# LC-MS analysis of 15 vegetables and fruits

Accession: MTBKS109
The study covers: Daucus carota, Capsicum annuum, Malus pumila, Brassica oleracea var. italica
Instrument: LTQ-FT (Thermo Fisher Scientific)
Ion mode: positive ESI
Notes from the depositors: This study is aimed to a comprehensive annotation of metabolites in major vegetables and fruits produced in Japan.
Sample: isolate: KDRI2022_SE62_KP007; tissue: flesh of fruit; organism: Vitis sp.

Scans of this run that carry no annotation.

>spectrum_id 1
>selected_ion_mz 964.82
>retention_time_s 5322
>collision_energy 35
1) Masse 379.22 Int. 481
2) Masse 405.30 Int. 802
3) Masse 459.89 Int. 550
4) Masse 508.39 Int. 339
5) Masse 539.24 Int. 820
6) Masse 636.16 Int. 605
7) Masse 746.60 Int. 593
8) Masse 808.66 Int. 180
9) Masse 866.13 Int. 189
10) Masse 879.85 Int. 320
11) Masse 884.15 Int. 652
12) Masse 891.92 Int. 356
13) Masse 905.79 Int. 316
14) Masse 945.89 Int. 999

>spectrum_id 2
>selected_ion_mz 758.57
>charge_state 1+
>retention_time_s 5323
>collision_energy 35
1) Masse 337.20 Int. 315
2) Masse 391.37 Int. 280
3) Masse 412.43 Int. 412
4) Masse 419.38 Int. 298
5) Masse 526.46 Int. 255
6) Masse 599.56 Int. 265
7) Masse 618.96 Int. 263
8) Masse 623.65 Int. 273
9) Masse 670.00 Int. 309
10) Masse 686.80 Int. 385
11) Masse 698.87 Int. 328
12) Masse 739.73 Int. 394
13) Masse 741.13 Int. 999
14) Masse 758.60 Int. 542

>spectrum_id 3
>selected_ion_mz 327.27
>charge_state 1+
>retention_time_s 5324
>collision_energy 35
1) Masse 129.05 Int. 31
2) Masse 212.89 Int. 35
3) Masse 214.09 Int. 56
4) Masse 227.98 Int. 45
5) Masse 250.22 Int. 73
6) Masse 282.28 Int. 72
7) Masse 292.27 Int. 49
8) Masse 297.21 Int. 104
9) Masse 310.15 Int. 999

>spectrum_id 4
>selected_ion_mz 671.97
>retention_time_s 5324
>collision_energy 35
1) Masse 343.48 Int. 174
2) Masse 347.12 Int. 173
3) Masse 363.32 Int. 148
4) Masse 387.08 Int. 146
5) Masse 425.39 Int. 141
6) Masse 495.12 Int. 193
7) Masse 499.24 Int. 158
8) Masse 580.12 Int. 145
9) Masse 597.04 Int. 189
10) Masse 612.88 Int. 274
11) Masse 625.37 Int. 313
12) Masse 637.47 Int. 137
13) Masse 653.49 Int. 999
14) Masse 654.54 Int. 242

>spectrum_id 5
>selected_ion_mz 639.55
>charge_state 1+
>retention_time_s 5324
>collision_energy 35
1) Masse 219.17 Int. 184
2) Masse 311.42 Int. 113
3) Masse 327.36 Int. 108
4) Masse 369.20 Int. 158
5) Masse 371.42 Int. 244
6) Masse 387.28 Int. 128
7) Masse 389.31 Int. 641
8) Masse 391.30 Int. 101
9) Masse 406.94 Int. 380
10) Masse 409.45 Int. 103
11) Masse 611.49 Int. 187
12) Masse 612.77 Int. 109
13) Masse 621.42 Int. 999
14) Masse 622.35 Int. 104

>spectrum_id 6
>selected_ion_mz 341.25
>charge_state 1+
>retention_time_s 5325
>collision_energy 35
1) Masse 301.41 Int. 35
2) Masse 307.30 Int. 99
3) Masse 325.28 Int. 999

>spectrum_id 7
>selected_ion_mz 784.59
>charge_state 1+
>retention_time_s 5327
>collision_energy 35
1) Masse 225.20 Int. 369
2) Masse 237.95 Int. 427
3) Masse 249.16 Int. 531
4) Masse 313.66 Int. 461
5) Masse 435.47 Int. 654
6) Masse 495.34 Int. 512
7) Masse 599.99 Int. 627
8) Masse 622.75 Int. 364
9) Masse 679.21 Int. 557
10) Masse 682.60 Int. 917
11) Masse 750.53 Int. 999
12) Masse 755.68 Int. 362
13) Masse 766.79 Int. 697
14) Masse 767.47 Int. 611

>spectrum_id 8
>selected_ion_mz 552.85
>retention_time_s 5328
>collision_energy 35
1) Masse 174.97 Int. 189
2) Masse 221.14 Int. 216
3) Masse 321.49 Int. 283
4) Masse 329.35 Int. 219
5) Masse 343.70 Int. 220
6) Masse 357.40 Int. 223
7) Masse 383.27 Int. 314
8) Masse 465.29 Int. 198
9) Masse 493.56 Int. 254
10) Masse 506.28 Int. 254
11) Masse 521.26 Int. 224
12) Masse 534.32 Int. 496
13) Masse 535.08 Int. 999
14) Masse 535.99 Int. 302

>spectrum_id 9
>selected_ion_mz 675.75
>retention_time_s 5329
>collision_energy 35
1) Masse 421.18 Int. 213
2) Masse 494.52 Int. 248
3) Masse 499.30 Int. 173
4) Masse 504.11 Int. 137
5) Masse 543.63 Int. 128
6) Masse 559.53 Int. 131
7) Masse 568.44 Int. 171
8) Masse 577.45 Int. 188
9) Masse 587.34 Int. 233
10) Masse 606.38 Int. 132
11) Masse 615.69 Int. 270
12) Masse 657.42 Int. 999
13) Masse 658.65 Int. 219
14) Masse 675.61 Int. 197

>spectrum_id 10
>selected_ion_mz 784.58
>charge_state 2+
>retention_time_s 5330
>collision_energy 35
1) Masse 340.80 Int. 507
2) Masse 407.56 Int. 522
3) Masse 466.05 Int. 472
4) Masse 512.43 Int. 729
5) Masse 523.52 Int. 840
6) Masse 555.22 Int. 568
7) Masse 562.09 Int. 600
8) Masse 598.35 Int. 451
9) Masse 654.31 Int. 527
10) Masse 708.62 Int. 782
11) Masse 710.43 Int. 462
12) Masse 765.97 Int. 692
13) Masse 766.75 Int. 999
14) Masse 767.47 Int. 495

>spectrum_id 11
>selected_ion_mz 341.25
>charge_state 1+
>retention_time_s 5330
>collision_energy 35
1) Masse 249.25 Int. 33
2) Masse 297.18 Int. 34
3) Masse 307.20 Int. 55
4) Masse 325.23 Int. 999

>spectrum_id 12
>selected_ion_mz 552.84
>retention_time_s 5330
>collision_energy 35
1) Masse 237.00 Int. 213
2) Masse 248.31 Int. 174
3) Masse 351.52 Int. 156
4) Masse 362.30 Int. 158
5) Masse 489.30 Int. 191
6) Masse 493.50 Int. 401
7) Masse 494.80 Int. 432
8) Masse 515.49 Int. 169
9) Masse 516.52 Int. 368
10) Masse 517.55 Int. 320
11) Masse 521.33 Int. 156
12) Masse 524.96 Int. 341
13) Masse 534.31 Int. 530
14) Masse 535.31 Int. 999
